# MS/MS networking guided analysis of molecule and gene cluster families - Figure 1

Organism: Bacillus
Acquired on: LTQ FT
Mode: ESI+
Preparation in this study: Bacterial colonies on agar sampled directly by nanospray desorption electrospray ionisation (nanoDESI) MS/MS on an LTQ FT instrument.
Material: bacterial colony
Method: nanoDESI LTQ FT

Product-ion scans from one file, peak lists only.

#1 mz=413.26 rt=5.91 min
<ms2>
<p mz="189.159" intensity="10"/>
<p mz="281.197" intensity="13"/>
<p mz="282.264" intensity="12"/>
<p mz="283.216" intensity="8"/>
<p mz="292.143" intensity="13"/>
<p mz="293.165" intensity="10"/>
<p mz="299.181" intensity="23"/>
<p mz="300.213" intensity="10"/>
<p mz="301.178" intensity="100"/>
<p mz="311.207" intensity="10"/>
<p mz="322.321" intensity="26"/>
<p mz="323.266" intensity="15"/>
<p mz="330.251" intensity="22"/>
<p mz="350.289" intensity="11"/>
<p mz="352.128" intensity="26"/>
<p mz="353.226" intensity="34"/>
<p mz="354.246" intensity="8"/>
<p mz="366.353" intensity="12"/>
<p mz="367.305" intensity="11"/>
<p mz="368.334" intensity="13"/>
<p mz="369.283" intensity="13"/>
<p mz="376.256" intensity="13"/>
<p mz="377.281" intensity="11"/>
<p mz="384.299" intensity="9"/>
<p mz="394.236" intensity="77"/>
<p mz="395.300" intensity="89"/>
<p mz="396.303" intensity="28"/>
<p mz="397.330" intensity="9"/>
</ms2>

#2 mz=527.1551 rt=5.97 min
<ms2>
<p mz="185.076" intensity="4"/>
<p mz="203.148" intensity="5"/>
<p mz="305.211" intensity="5"/>
<p mz="306.290" intensity="5"/>
<p mz="347.202" intensity="57"/>
<p mz="348.216" intensity="91"/>
<p mz="349.214" intensity="19"/>
<p mz="365.162" intensity="58"/>
<p mz="366.180" intensity="100"/>
<p mz="367.188" intensity="26"/>
<p mz="368.158" intensity="3"/>
<p mz="408.220" intensity="11"/>
<p mz="409.202" intensity="4"/>
<p mz="438.151" intensity="5"/>
<p mz="439.302" intensity="3"/>
<p mz="467.548" intensity="25"/>
<p mz="468.209" intensity="72"/>
<p mz="469.275" intensity="22"/>
<p mz="483.380" intensity="3"/>
<p mz="484.298" intensity="4"/>
<p mz="485.359" intensity="3"/>
<p mz="493.235" intensity="4"/>
<p mz="510.254" intensity="62"/>
<p mz="511.234" intensity="26"/>
<p mz="512.181" intensity="5"/>
<p mz="519.117" intensity="9"/>
<p mz="519.799" intensity="5"/>
<p mz="520.547" intensity="6"/>
</ms2>

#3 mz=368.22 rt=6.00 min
<ms2>
<p mz="140.162" intensity="28"/>
<p mz="156.074" intensity="9"/>
<p mz="180.070" intensity="30"/>
<p mz="181.133" intensity="18"/>
<p mz="203.086" intensity="23"/>
<p mz="204.137" intensity="11"/>
<p mz="205.123" intensity="41"/>
<p mz="209.078" intensity="12"/>
<p mz="210.184" intensity="11"/>
<p mz="254.122" intensity="17"/>
<p mz="255.219" intensity="12"/>
<p mz="277.340" intensity="7"/>
<p mz="279.043" intensity="10"/>
<p mz="295.362" intensity="9"/>
<p mz="297.205" intensity="7"/>
<p mz="307.257" intensity="64"/>
<p mz="308.203" intensity="7"/>
<p mz="309.300" intensity="7"/>
<p mz="321.162" intensity="10"/>
<p mz="323.249" intensity="14"/>
<p mz="324.161" intensity="10"/>
<p mz="332.235" intensity="13"/>
<p mz="349.224" intensity="100"/>
<p mz="350.272" intensity="94"/>
<p mz="351.243" intensity="25"/>
<p mz="358.096" intensity="20"/>
<p mz="359.072" intensity="30"/>
<p mz="360.002" intensity="12"/>
</ms2>

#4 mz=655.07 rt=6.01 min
<ms2>
<p mz="311.870" intensity="13"/>
<p mz="474.489" intensity="10"/>
<p mz="492.288" intensity="16"/>
<p mz="493.361" intensity="11"/>
<p mz="509.263" intensity="11"/>
<p mz="510.273" intensity="46"/>
<p mz="521.317" intensity="14"/>
<p mz="524.365" intensity="11"/>
<p mz="525.309" intensity="12"/>
<p mz="527.317" intensity="18"/>
<p mz="534.250" intensity="10"/>
<p mz="564.381" intensity="10"/>
<p mz="593.547" intensity="12"/>
<p mz="594.377" intensity="15"/>
<p mz="595.720" intensity="13"/>
<p mz="597.384" intensity="13"/>
<p mz="609.182" intensity="16"/>
<p mz="610.379" intensity="16"/>
<p mz="611.318" intensity="14"/>
<p mz="618.409" intensity="14"/>
<p mz="619.296" intensity="13"/>
<p mz="635.466" intensity="25"/>
<p mz="636.335" intensity="100"/>
<p mz="637.306" intensity="61"/>
<p mz="638.413" intensity="29"/>
<p mz="644.731" intensity="24"/>
<p mz="645.507" intensity="46"/>
<p mz="646.564" intensity="15"/>
</ms2>

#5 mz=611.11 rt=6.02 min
<ms2>
<p mz="267.071" intensity="7"/>
<p mz="283.307" intensity="24"/>
<p mz="355.250" intensity="34"/>
<p mz="431.283" intensity="8"/>
<p mz="448.276" intensity="8"/>
<p mz="449.187" intensity="11"/>
<p mz="464.311" intensity="8"/>
<p mz="475.348" intensity="9"/>
<p mz="476.274" intensity="18"/>
<p mz="479.195" intensity="10"/>
<p mz="490.188" intensity="9"/>
<p mz="491.299" intensity="11"/>
<p mz="496.176" intensity="9"/>
<p mz="497.363" intensity="10"/>
<p mz="509.409" intensity="11"/>
<p mz="543.388" intensity="8"/>
<p mz="565.538" intensity="10"/>
<p mz="566.298" intensity="23"/>
<p mz="567.247" intensity="11"/>
<p mz="574.258" intensity="13"/>
<p mz="580.306" intensity="7"/>
<p mz="582.573" intensity="9"/>
<p mz="592.294" intensity="100"/>
<p mz="593.279" intensity="64"/>
<p mz="594.359" intensity="16"/>
<p mz="599.486" intensity="11"/>
<p mz="601.078" intensity="25"/>
<p mz="601.956" intensity="25"/>
</ms2>

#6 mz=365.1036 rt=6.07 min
<ms2>
<p mz="185.141" intensity="7"/>
<p mz="203.182" intensity="100"/>
<p mz="204.202" intensity="7"/>
<p mz="245.192" intensity="3"/>
<p mz="251.102" intensity="4"/>
<p mz="253.271" intensity="2"/>
<p mz="275.196" intensity="3"/>
<p mz="305.277" intensity="97"/>
<p mz="306.255" intensity="10"/>
<p mz="346.180" intensity="3"/>
<p mz="347.195" intensity="79"/>
<p mz="348.316" intensity="10"/>
<p mz="355.998" intensity="3"/>
</ms2>

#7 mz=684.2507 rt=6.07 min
<ms2>
<p mz="341.153" intensity="23"/>
<p mz="342.320" intensity="26"/>
<p mz="358.758" intensity="13"/>
<p mz="429.173" intensity="11"/>
<p mz="437.395" intensity="9"/>
<p mz="456.351" intensity="12"/>
<p mz="468.317" intensity="10"/>
<p mz="486.301" intensity="9"/>
<p mz="504.324" intensity="10"/>
<p mz="509.344" intensity="11"/>
<p mz="521.441" intensity="10"/>
<p mz="522.342" intensity="12"/>
<p mz="527.290" intensity="37"/>
<p mz="553.343" intensity="17"/>
<p mz="563.103" intensity="9"/>
<p mz="568.406" intensity="10"/>
<p mz="584.235" intensity="9"/>
<p mz="611.581" intensity="13"/>
<p mz="623.279" intensity="10"/>
<p mz="639.423" intensity="22"/>
<p mz="640.706" intensity="25"/>
<p mz="648.255" intensity="13"/>
<p mz="654.635" intensity="10"/>
<p mz="665.300" intensity="93"/>
<p mz="666.350" intensity="100"/>
<p mz="667.383" intensity="30"/>
<p mz="674.150" intensity="16"/>
<p mz="675.172" intensity="28"/>
</ms2>

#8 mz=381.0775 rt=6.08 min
<ms2>
<p mz="162.105" intensity="8"/>
<p mz="180.157" intensity="22"/>
<p mz="202.161" intensity="100"/>
<p mz="209.978" intensity="7"/>
<p mz="219.182" intensity="9"/>
<p mz="233.227" intensity="7"/>
<p mz="248.928" intensity="6"/>
<p mz="250.188" intensity="15"/>
<p mz="265.218" intensity="6"/>
<p mz="281.271" intensity="10"/>
<p mz="290.130" intensity="6"/>
<p mz="290.863" intensity="8"/>
<p mz="300.314" intensity="11"/>
<p mz="308.297" intensity="9"/>
<p mz="320.209" intensity="8"/>
<p mz="321.268" intensity="10"/>
<p mz="328.302" intensity="13"/>
<p mz="336.331" intensity="9"/>
<p mz="342.359" intensity="8"/>
<p mz="344.250" intensity="14"/>
<p mz="345.398" intensity="15"/>
<p mz="350.314" intensity="7"/>
<p mz="358.120" intensity="10"/>
<p mz="362.125" intensity="59"/>
<p mz="363.185" intensity="79"/>
<p mz="364.305" intensity="23"/>
<p mz="371.048" intensity="40"/>
<p mz="371.703" intensity="23"/>
</ms2>

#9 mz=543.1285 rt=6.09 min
<ms2>
<p mz="200.182" intensity="23"/>
<p mz="297.310" intensity="11"/>
<p mz="301.185" intensity="14"/>
<p mz="345.039" intensity="9"/>
<p mz="363.185" intensity="13"/>
<p mz="364.194" intensity="12"/>
<p mz="371.343" intensity="12"/>
<p mz="381.238" intensity="10"/>
<p mz="397.197" intensity="9"/>
<p mz="411.246" intensity="9"/>
<p mz="421.395" intensity="13"/>
<p mz="434.274" intensity="9"/>
<p mz="443.721" intensity="9"/>
<p mz="476.941" intensity="12"/>
<p mz="481.393" intensity="9"/>
<p mz="497.750" intensity="12"/>
<p mz="498.546" intensity="11"/>
<p mz="506.311" intensity="14"/>
<p mz="507.401" intensity="14"/>
<p mz="508.415" intensity="10"/>
<p mz="521.411" intensity="10"/>
<p mz="524.276" intensity="78"/>
<p mz="525.238" intensity="100"/>
<p mz="526.247" intensity="34"/>
<p mz="533.084" intensity="48"/>
<p mz="533.918" intensity="16"/>
<p mz="534.601" intensity="25"/>
<p mz="535.672" intensity="11"/>
</ms2>

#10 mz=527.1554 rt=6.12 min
<ms2>
<p mz="185.186" intensity="4"/>
<p mz="203.124" intensity="3"/>
<p mz="305.202" intensity="5"/>
<p mz="347.157" intensity="88"/>
<p mz="348.283" intensity="10"/>
<p mz="365.101" intensity="100"/>
<p mz="366.183" intensity="12"/>
<p mz="407.200" intensity="5"/>
<p mz="437.267" intensity="2"/>
<p mz="467.168" intensity="59"/>
<p mz="468.226" intensity="10"/>
<p mz="508.227" intensity="2"/>
<p mz="509.211" intensity="29"/>
<p mz="510.241" intensity="7"/>
</ms2>

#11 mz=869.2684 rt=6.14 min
<ms2>
<p mz="526.666" intensity="16"/>
<p mz="527.267" intensity="100"/>
<p mz="528.194" intensity="3"/>
<p mz="587.004" intensity="2"/>
<p mz="607.300" intensity="2"/>
<p mz="642.490" intensity="2"/>
<p mz="644.361" intensity="3"/>
<p mz="686.515" intensity="4"/>
<p mz="689.348" intensity="3"/>
<p mz="690.169" intensity="2"/>
<p mz="706.208" intensity="4"/>
<p mz="707.267" intensity="5"/>
<p mz="741.548" intensity="2"/>
<p mz="775.546" intensity="4"/>
<p mz="777.619" intensity="3"/>
<p mz="794.373" intensity="3"/>
<p mz="808.292" intensity="8"/>
<p mz="809.242" intensity="2"/>
<p mz="824.581" intensity="2"/>
<p mz="825.454" intensity="2"/>
<p mz="833.562" intensity="3"/>
<p mz="842.734" intensity="2"/>
<p mz="849.341" intensity="5"/>
<p mz="850.361" intensity="11"/>
<p mz="851.387" intensity="17"/>
<p mz="852.371" intensity="10"/>
<p mz="859.681" intensity="2"/>
<p mz="867.731" intensity="4"/>
</ms2>

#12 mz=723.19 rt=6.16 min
<ms2>
<p mz="380.432" intensity="17"/>
<p mz="381.248" intensity="100"/>
<p mz="527.393" intensity="26"/>
<p mz="543.296" intensity="10"/>
<p mz="561.306" intensity="21"/>
<p mz="575.292" intensity="12"/>
<p mz="591.371" intensity="13"/>
<p mz="594.294" intensity="12"/>
<p mz="602.712" intensity="13"/>
<p mz="603.493" intensity="11"/>
<p mz="607.360" intensity="11"/>
<p mz="632.318" intensity="13"/>
<p mz="641.589" intensity="10"/>
<p mz="662.560" intensity="16"/>
<p mz="663.444" intensity="11"/>
<p mz="676.807" intensity="9"/>
<p mz="678.142" intensity="17"/>
<p mz="679.138" intensity="16"/>
<p mz="680.263" intensity="13"/>
<p mz="688.415" intensity="12"/>
<p mz="691.613" intensity="10"/>
<p mz="703.161" intensity="9"/>
<p mz="704.303" intensity="55"/>
<p mz="705.283" intensity="88"/>
<p mz="706.358" intensity="47"/>
<p mz="709.495" intensity="9"/>
<p mz="713.653" intensity="12"/>
<p mz="721.652" intensity="22"/>
</ms2>
